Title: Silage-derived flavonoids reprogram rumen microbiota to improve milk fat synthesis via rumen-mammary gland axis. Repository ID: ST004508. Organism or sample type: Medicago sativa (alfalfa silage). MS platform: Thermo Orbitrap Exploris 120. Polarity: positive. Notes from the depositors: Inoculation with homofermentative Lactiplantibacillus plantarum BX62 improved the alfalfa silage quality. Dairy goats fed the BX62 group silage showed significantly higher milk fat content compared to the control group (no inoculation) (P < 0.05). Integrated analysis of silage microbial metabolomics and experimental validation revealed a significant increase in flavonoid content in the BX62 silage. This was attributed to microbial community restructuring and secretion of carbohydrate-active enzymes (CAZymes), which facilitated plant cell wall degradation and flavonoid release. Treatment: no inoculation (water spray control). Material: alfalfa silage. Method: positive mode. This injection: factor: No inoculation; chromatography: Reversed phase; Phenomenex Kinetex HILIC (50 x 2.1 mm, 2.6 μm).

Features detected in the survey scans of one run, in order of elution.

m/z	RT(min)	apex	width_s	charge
158.1174	2.64	2.3e6	11	-
311.0763	2.64	1.8e6	5	-
227.0914	2.64	4.2e6	3	1
408.1806	2.64	2.4e6	4	-
219.0993	2.64	1.4e6	3	-
243.1131	2.64	1.3e6	7	-
226.1050	2.65	1.0e7	7	1
407.1815	2.65	3.4e6	3	-
429.1635	2.65	3.3e6	3	1
332.1130	2.65	1.4e6	9	-
305.2223	2.65	1.4e6	10	-
697.2722	2.66	8.0e6	7	1
232.1906	2.66	7.2e6	4	1
392.2296	2.66	1.5e6	5	-
244.0967	2.66	1.4e6	4	-
399.1282	2.66	2.6e6	3	1
359.2291	2.66	1.6e6	6	-
262.1280	2.66	1.5e6	8	-
271.0713	2.66	1.3e6	4	-
255.1225	2.67	6.3e6	3	1
237.1121	2.67	4.9e6	3	1
186.1123	2.67	4.2e6	17	1
214.0862	2.67	3.6e6	4	-
163.0752	2.67	2.5e6	3	-
239.1277	2.67	2.4e6	6	-
293.0785	2.67	2.3e6	3	-
346.2352	2.67	1.9e6	5	1
332.2182	2.67	1.2e6	4	-
334.1703	2.68	3.0e6	7	-
401.2012	2.68	2.8e6	3	2
389.2171	2.68	1.9e6	3	-
332.2066	2.68	1.7e6	4	-
559.2156	2.68	5.6e6	3	1
280.1067	2.68	4.7e6	3	2
801.3965	2.68	3.5e6	4	1
234.0760	2.68	1.8e6	12	-
261.1442	2.68	1.4e6	4	-
774.3519	2.68	1.3e6	3	-
290.0425	2.69	4.2e6	8	1
85.0759	2.69	4.1e6	4	-
